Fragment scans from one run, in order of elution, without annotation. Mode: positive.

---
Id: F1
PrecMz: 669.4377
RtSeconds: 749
mass_to_charge: [158.963, 180.019, 202.054, 203.123, 226.953, 291.121, 312.298, 315.066, 315.129, 324.898, 329.024, 462.157, 606.848, 647.026, 647.739, 648.797, 655.361, 669.438]
RelativeIntensity: [28, 14, 17, 12, 29, 21, 15, 13, 13, 15, 15, 12, 13, 15, 14, 14, 13, 100]

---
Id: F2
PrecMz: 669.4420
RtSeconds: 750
mass_to_charge: [90.977, 135.011, 137.133, 176.064, 216.933, 226.953, 227.950, 246.096, 255.950, 312.034, 329.996, 400.825, 413.193, 467.256, 500.913, 600.348, 666.560, 669.441]
RelativeIntensity: [13, 14, 14, 12, 12, 46, 13, 12, 12, 13, 13, 17, 12, 13, 12, 15, 12, 100]

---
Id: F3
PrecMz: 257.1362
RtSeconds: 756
mass_to_charge: [90.977, 128.049, 133.050, 146.060, 147.066, 148.091, 156.093, 159.065, 172.074, 173.106, 174.057, 175.062, 176.066, 184.079, 186.056, 188.077, 200.086, 202.092]
RelativeIntensity: [10, 13, 9, 15, 44, 13, 11, 13, 9, 9, 12, 100, 19, 15, 19, 14, 9, 10]

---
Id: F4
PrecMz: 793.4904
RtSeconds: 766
mass_to_charge: [90.976, 158.966, 177.064, 210.060, 216.929, 218.915, 240.969, 248.134, 299.977, 304.005, 339.193, 346.233, 448.041, 537.391, 737.955, 789.591, 791.581, 793.483]
RelativeIntensity: [13, 17, 15, 16, 16, 16, 17, 19, 16, 13, 14, 15, 15, 16, 13, 16, 13, 100]

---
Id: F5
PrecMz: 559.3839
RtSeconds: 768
mass_to_charge: [139.072, 291.237, 313.065, 325.174, 341.197, 345.203, 354.979, 423.128, 447.182, 515.311, 515.348, 517.976, 522.551, 525.851, 531.863, 557.420, 557.487, 559.384]
RelativeIntensity: [28, 41, 26, 26, 24, 34, 36, 24, 32, 77, 61, 31, 24, 31, 26, 58, 24, 100]

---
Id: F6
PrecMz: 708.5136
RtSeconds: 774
mass_to_charge: [270.050, 412.159, 438.281, 439.196, 495.265, 496.272, 497.275, 551.330, 552.335, 553.340, 607.341, 607.391, 608.400, 609.398, 609.484, 663.457, 664.460, 665.457]
RelativeIntensity: [7, 7, 8, 9, 42, 25, 9, 72, 27, 8, 7, 100, 46, 14, 8, 94, 40, 11]

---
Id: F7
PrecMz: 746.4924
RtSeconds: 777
mass_to_charge: [83.059, 84.043, 203.129, 226.950, 495.261, 496.272, 551.329, 552.336, 607.389, 608.391, 609.397, 663.452, 664.457, 665.459, 685.422, 685.473, 686.440, 744.144]
RelativeIntensity: [7, 11, 8, 7, 52, 10, 90, 21, 68, 52, 14, 100, 29, 14, 14, 8, 18, 9]

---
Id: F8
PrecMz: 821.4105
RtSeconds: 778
mass_to_charge: [156.138, 159.155, 161.105, 166.086, 200.129, 293.160, 429.770, 615.562, 682.881, 685.314, 685.436, 685.960, 686.436, 686.548, 687.446, 688.439, 703.623, 818.671]
RelativeIntensity: [5, 5, 5, 5, 7, 5, 5, 5, 5, 5, 100, 5, 74, 5, 33, 7, 5, 5]

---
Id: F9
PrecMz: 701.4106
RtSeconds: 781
mass_to_charge: [165.086, 546.379, 551.332, 552.357, 631.446, 663.470, 679.452, 682.045, 685.433, 686.446, 698.082, 698.171, 698.447, 698.952, 699.017, 699.425, 699.457, 701.407]
RelativeIntensity: [12, 12, 17, 12, 11, 15, 14, 11, 14, 18, 14, 12, 14, 11, 12, 11, 11, 100]

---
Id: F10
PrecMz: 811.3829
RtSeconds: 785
mass_to_charge: [144.136, 145.092, 146.114, 148.089, 150.040, 150.072, 150.101, 150.126, 152.124, 186.124, 200.120, 214.134, 359.219, 610.235, 685.436, 686.447, 686.515, 809.464]
RelativeIntensity: [10, 10, 12, 10, 11, 10, 11, 11, 12, 10, 11, 11, 12, 10, 100, 38, 10, 11]

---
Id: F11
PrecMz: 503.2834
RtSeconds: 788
mass_to_charge: [90.977, 96.920, 111.041, 132.986, 149.024, 162.054, 184.887, 232.986, 254.866, 333.191, 344.671, 370.248, 371.164, 387.970, 400.239, 411.263, 449.209, 503.283]
RelativeIntensity: [18, 13, 17, 17, 19, 17, 19, 14, 16, 16, 14, 17, 32, 17, 17, 15, 20, 100]

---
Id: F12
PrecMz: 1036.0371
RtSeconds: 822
mass_to_charge: [115.036, 142.919, 313.106, 358.929, 541.564, 727.331, 793.816, 819.676, 867.870, 874.613, 879.505, 903.478, 911.617, 919.291, 943.997, 945.015, 988.318, 1015.646]
RelativeIntensity: [56, 19, 14, 17, 16, 15, 24, 16, 18, 16, 15, 15, 15, 14, 100, 20, 15, 17]

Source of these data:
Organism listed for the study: Homo sapiens
Acquired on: maXis
Preparation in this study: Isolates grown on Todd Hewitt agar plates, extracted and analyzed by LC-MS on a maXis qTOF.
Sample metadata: material: clinical isolate from cystic fibrosis patient; medium: Todd Hewitt agar
Project: CF Strains Todd Hewitt Agar
Repository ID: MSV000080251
